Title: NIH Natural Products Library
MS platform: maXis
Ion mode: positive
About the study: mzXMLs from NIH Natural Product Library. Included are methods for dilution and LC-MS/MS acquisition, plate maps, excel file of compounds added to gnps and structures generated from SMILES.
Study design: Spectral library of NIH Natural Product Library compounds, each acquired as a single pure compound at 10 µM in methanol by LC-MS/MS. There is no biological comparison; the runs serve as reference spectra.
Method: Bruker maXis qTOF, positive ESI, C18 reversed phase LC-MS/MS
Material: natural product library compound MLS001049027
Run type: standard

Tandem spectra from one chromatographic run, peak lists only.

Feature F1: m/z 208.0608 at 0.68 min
Mz 103.0550 Int 100, Mz 104.0612 Int 37, Mz 107.0527 Int 36, Mz 108.0538 Int 34, Mz 131.0552 Int 31,
Mz 137.0157 Int 38, Mz 138.9679 Int 37, Mz 149.0550 Int 32, Mz 150.0675 Int 42, Mz 185.9138 Int 44,
Mz 186.9301 Int 22

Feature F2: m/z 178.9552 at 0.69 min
Mz 95.9757 Int 45, Mz 100.0761 Int 47, Mz 101.0047 Int 100, Mz 101.9464 Int 32, Mz 111.9698 Int 37,
Mz 128.0334 Int 45, Mz 132.0779 Int 44, Mz 136.9039 Int 51

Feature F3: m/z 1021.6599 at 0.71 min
Mz 347.2758 Int 36, Mz 381.8702 Int 58, Mz 439.8454 Int 45, Mz 690.7742 Int 41, Mz 703.4117 Int 32,
Mz 743.6445 Int 35, Mz 743.7314 Int 38, Mz 820.0009 Int 40, Mz 944.0066 Int 41, Mz 944.9954 Int 100,
Mz 946.3154 Int 11

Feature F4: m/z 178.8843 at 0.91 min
Mz 101.0048 Int 100, Mz 102.0108 Int 36, Mz 106.8470 Int 37, Mz 132.6665 Int 21

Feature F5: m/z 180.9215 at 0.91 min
Mz 101.0023 Int 100, Mz 101.2424 Int 17, Mz 114.9996 Int 53, Mz 125.9542 Int 61

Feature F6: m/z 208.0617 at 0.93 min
Mz 102.9739 Int 22, Mz 103.0523 Int 100, Mz 104.0552 Int 22, Mz 107.0496 Int 45, Mz 108.0487 Int 23,
Mz 114.9525 Int 15, Mz 148.0193 Int 20, Mz 160.9414 Int 31, Mz 164.0671 Int 25, Mz 176.9235 Int 23,
Mz 181.0746 Int 19, Mz 181.9327 Int 24, Mz 199.0611 Int 20

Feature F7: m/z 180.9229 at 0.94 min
Mz 97.9709 Int 38, Mz 100.9281 Int 45, Mz 101.0016 Int 53, Mz 101.0050 Int 29, Mz 101.0132 Int 100,
Mz 102.9274 Int 38, Mz 131.9910 Int 23

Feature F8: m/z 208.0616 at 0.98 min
Mz 98.9703 Int 35, Mz 103.0536 Int 60, Mz 103.0709 Int 9, Mz 105.0361 Int 27, Mz 107.0480 Int 100,
Mz 107.0734 Int 10, Mz 120.9460 Int 33, Mz 131.0485 Int 22, Mz 132.0963 Int 30, Mz 136.9879 Int 25

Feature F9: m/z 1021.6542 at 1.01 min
Mz 529.5109 Int 42, Mz 558.7755 Int 40, Mz 672.6336 Int 27, Mz 717.9971 Int 16, Mz 727.7144 Int 24,
Mz 763.5478 Int 18, Mz 763.5918 Int 18, Mz 815.5897 Int 15, Mz 842.0259 Int 13, Mz 926.8490 Int 10,
Mz 931.7573 Int 15, Mz 943.9756 Int 100, Mz 944.0574 Int 30, Mz 945.0013 Int 18, Mz 946.3030 Int 8,
Mz 947.7729 Int 11, Mz 950.8697 Int 13, Mz 1001.9485 Int 12

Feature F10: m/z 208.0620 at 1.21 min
Mz 98.0420 Int 13, Mz 102.0411 Int 16, Mz 102.9943 Int 20, Mz 103.0552 Int 100, Mz 104.0623 Int 18,
Mz 107.0493 Int 53, Mz 108.9579 Int 19, Mz 116.9695 Int 20, Mz 120.9549 Int 15, Mz 122.9484 Int 12,
Mz 131.0501 Int 28, Mz 131.9707 Int 20, Mz 149.9752 Int 16, Mz 150.0630 Int 15, Mz 150.9151 Int 12,
Mz 156.9722 Int 18, Mz 176.9794 Int 15, Mz 187.0095 Int 13

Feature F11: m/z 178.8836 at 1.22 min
Mz 101.0043 Int 100, Mz 102.0150 Int 42, Mz 134.9389 Int 19, Mz 176.9927 Int 38

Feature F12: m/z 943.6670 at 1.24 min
Mz 200.0117 Int 12, Mz 261.0739 Int 61, Mz 336.8265 Int 66, Mz 368.2688 Int 68, Mz 426.0192 Int 100,
Mz 499.0848 Int 54, Mz 520.5234 Int 12, Mz 536.8324 Int 78, Mz 596.3374 Int 51, Mz 617.9684 Int 71,
Mz 629.7198 Int 78, Mz 642.7116 Int 100, Mz 716.0955 Int 54, Mz 738.6228 Int 90, Mz 758.1250 Int 49,
Mz 789.9399 Int 73

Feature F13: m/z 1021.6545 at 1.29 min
Mz 269.1653 Int 10, Mz 327.7384 Int 20, Mz 352.8093 Int 5, Mz 395.1925 Int 46, Mz 534.7496 Int 31,
Mz 569.7866 Int 26, Mz 695.6635 Int 5, Mz 728.6655 Int 37, Mz 943.9380 Int 56, Mz 943.9940 Int 100,
Mz 944.0511 Int 50, Mz 944.9949 Int 66, Mz 946.0464 Int 36, Mz 948.6438 Int 13, Mz 949.3304 Int 8,
Mz 985.0742 Int 29

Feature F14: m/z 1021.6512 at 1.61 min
Mz 269.1194 Int 16, Mz 324.0733 Int 4, Mz 348.8779 Int 4, Mz 420.8337 Int 38, Mz 574.1462 Int 13,
Mz 738.7947 Int 11, Mz 757.8279 Int 24, Mz 799.7017 Int 22, Mz 823.9319 Int 4, Mz 912.0573 Int 10,
Mz 912.5502 Int 15, Mz 918.2708 Int 6, Mz 944.0042 Int 100, Mz 944.9625 Int 21, Mz 946.0028 Int 24,
Mz 985.9825 Int 4

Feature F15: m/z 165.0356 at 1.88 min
Mz 100.9541 Int 45, Mz 101.0361 Int 38, Mz 103.0506 Int 33, Mz 119.0461 Int 100, Mz 149.0647 Int 45

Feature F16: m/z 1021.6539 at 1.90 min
Mz 107.9731 Int 55, Mz 144.0604 Int 55, Mz 404.8606 Int 37, Mz 593.0938 Int 34, Mz 758.7151 Int 13,
Mz 775.1896 Int 13, Mz 807.6453 Int 29, Mz 834.6432 Int 18, Mz 862.6111 Int 38, Mz 928.8669 Int 14,
Mz 941.3433 Int 37, Mz 943.9788 Int 100, Mz 944.9949 Int 24, Mz 945.9960 Int 13, Mz 946.8226 Int 19,
Mz 948.5749 Int 18, Mz 951.4212 Int 19, Mz 970.4975 Int 11

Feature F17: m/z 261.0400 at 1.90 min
Mz 107.9793 Int 30, Mz 118.0415 Int 39, Mz 120.0566 Int 15, Mz 151.0785 Int 46, Mz 165.0923 Int 100,
Mz 166.0960 Int 46, Mz 200.2027 Int 44, Mz 226.9337 Int 28, Mz 244.2097 Int 5

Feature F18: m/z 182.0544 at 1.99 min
Mz 95.9758 Int 46, Mz 105.0687 Int 58, Mz 114.9675 Int 36, Mz 118.9428 Int 38, Mz 120.0524 Int 38,
Mz 121.0653 Int 100, Mz 132.0597 Int 54, Mz 133.0611 Int 49, Mz 134.0750 Int 44, Mz 134.9780 Int 42,
Mz 135.0416 Int 47, Mz 156.9644 Int 40, Mz 159.9759 Int 45, Mz 165.0874 Int 92, Mz 177.9654 Int 13

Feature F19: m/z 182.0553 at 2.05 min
Mz 98.9585 Int 42, Mz 103.0572 Int 52, Mz 105.0382 Int 35, Mz 107.0527 Int 48, Mz 115.0573 Int 46,
Mz 118.0417 Int 41, Mz 119.0472 Int 45, Mz 120.0560 Int 72, Mz 121.0631 Int 41, Mz 131.0531 Int 41,
Mz 133.0291 Int 42, Mz 133.0612 Int 33, Mz 133.9834 Int 33, Mz 134.0723 Int 64, Mz 135.0424 Int 100,
Mz 149.0582 Int 55, Mz 150.0641 Int 86, Mz 151.0103 Int 35

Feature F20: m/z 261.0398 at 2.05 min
Mz 118.9690 Int 43, Mz 133.0612 Int 100, Mz 134.9805 Int 41, Mz 151.0813 Int 32, Mz 157.9686 Int 29,
Mz 165.0897 Int 66, Mz 166.0935 Int 80, Mz 172.9594 Int 47, Mz 202.1226 Int 20, Mz 236.2319 Int 22

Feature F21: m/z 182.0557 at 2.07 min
Mz 97.9689 Int 27, Mz 98.9683 Int 29, Mz 100.9321 Int 29, Mz 103.0001 Int 29, Mz 103.0567 Int 28,
Mz 105.0340 Int 30, Mz 105.0727 Int 30, Mz 107.0466 Int 27, Mz 119.0486 Int 35, Mz 121.0663 Int 58,
Mz 131.0529 Int 31, Mz 133.0243 Int 23, Mz 133.0656 Int 24, Mz 134.0737 Int 21, Mz 135.0437 Int 24,
Mz 136.0460 Int 34, Mz 150.0685 Int 100, Mz 165.0943 Int 55

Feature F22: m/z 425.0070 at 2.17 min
Mz 132.0483 Int 37, Mz 151.0690 Int 28, Mz 201.9867 Int 35, Mz 217.2153 Int 35, Mz 243.8945 Int 13,
Mz 244.0282 Int 100, Mz 245.0459 Int 22, Mz 245.9533 Int 31, Mz 246.0394 Int 65, Mz 260.0328 Int 38,
Mz 263.0451 Int 25, Mz 264.7331 Int 6, Mz 265.0441 Int 20, Mz 313.1921 Int 19, Mz 408.8318 Int 36,
Mz 423.2545 Int 21

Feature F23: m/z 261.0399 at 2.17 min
Mz 105.0675 Int 81, Mz 107.0508 Int 55, Mz 149.9263 Int 46, Mz 150.0691 Int 54, Mz 165.0912 Int 100,
Mz 166.9658 Int 39, Mz 199.9355 Int 31, Mz 217.0980 Int 43, Mz 241.0897 Int 13

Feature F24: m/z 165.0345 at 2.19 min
Mz 103.0553 Int 39, Mz 107.0528 Int 47, Mz 118.0460 Int 14, Mz 119.0450 Int 53, Mz 121.0627 Int 100,
Mz 134.0663 Int 32, Mz 136.0462 Int 36, Mz 150.0687 Int 50, Mz 155.9563 Int 60

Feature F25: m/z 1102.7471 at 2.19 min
Mz 165.0901 Int 100, Mz 182.1155 Int 20, Mz 185.0386 Int 18, Mz 185.1198 Int 22, Mz 345.7793 Int 3,
Mz 425.7068 Int 21, Mz 527.9142 Int 31, Mz 665.3502 Int 8, Mz 810.9930 Int 29, Mz 903.5373 Int 18,
Mz 921.9968 Int 22, Mz 923.0063 Int 13, Mz 923.0607 Int 23

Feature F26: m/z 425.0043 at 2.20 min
Mz 101.9506 Int 39, Mz 121.1059 Int 20, Mz 132.9854 Int 34, Mz 133.0543 Int 30, Mz 156.1727 Int 16,
Mz 180.0960 Int 64, Mz 184.9709 Int 20, Mz 197.9958 Int 37, Mz 219.9933 Int 23, Mz 227.0061 Int 26,
Mz 244.0345 Int 100, Mz 244.0563 Int 23, Mz 260.0438 Int 36, Mz 262.0652 Int 33, Mz 263.0488 Int 25,
Mz 264.0472 Int 18, Mz 331.9096 Int 30, Mz 343.2636 Int 35

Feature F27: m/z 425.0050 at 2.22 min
Mz 105.0729 Int 26, Mz 112.9472 Int 34, Mz 131.9089 Int 38, Mz 149.1305 Int 29, Mz 151.0715 Int 39,
Mz 180.1094 Int 43, Mz 184.9763 Int 41, Mz 192.9068 Int 21, Mz 234.8604 Int 38, Mz 242.0247 Int 100,
Mz 243.0251 Int 23, Mz 244.0444 Int 32, Mz 258.8724 Int 24, Mz 262.0491 Int 52, Mz 264.0375 Int 22,
Mz 298.7629 Int 27, Mz 328.9827 Int 27, Mz 363.4492 Int 22

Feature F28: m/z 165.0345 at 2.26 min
Mz 104.0651 Int 28, Mz 105.0362 Int 30, Mz 107.0508 Int 39, Mz 119.0495 Int 94, Mz 121.0591 Int 39,
Mz 122.0760 Int 38, Mz 133.0612 Int 24, Mz 134.0618 Int 17, Mz 134.0779 Int 32, Mz 135.0429 Int 100,
Mz 138.0687 Int 19, Mz 150.0654 Int 78

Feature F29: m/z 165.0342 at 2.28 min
Mz 103.0531 Int 82, Mz 105.0320 Int 40, Mz 107.0481 Int 100, Mz 119.0492 Int 18, Mz 121.0677 Int 40,
Mz 123.0409 Int 37, Mz 131.0484 Int 37, Mz 134.0755 Int 50, Mz 135.0444 Int 56, Mz 136.0415 Int 14,
Mz 149.0600 Int 26, Mz 151.0591 Int 33

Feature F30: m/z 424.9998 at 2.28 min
Mz 113.9200 Int 24, Mz 133.0542 Int 25, Mz 151.0689 Int 26, Mz 184.0408 Int 25, Mz 227.9875 Int 29,
Mz 232.8363 Int 24, Mz 241.0803 Int 23, Mz 244.0230 Int 100, Mz 245.0302 Int 23, Mz 246.0387 Int 30,
Mz 260.0306 Int 39, Mz 263.0499 Int 29, Mz 263.0776 Int 28, Mz 267.0112 Int 26, Mz 314.2002 Int 26,
Mz 321.2099 Int 23, Mz 326.8777 Int 32, Mz 341.2378 Int 30
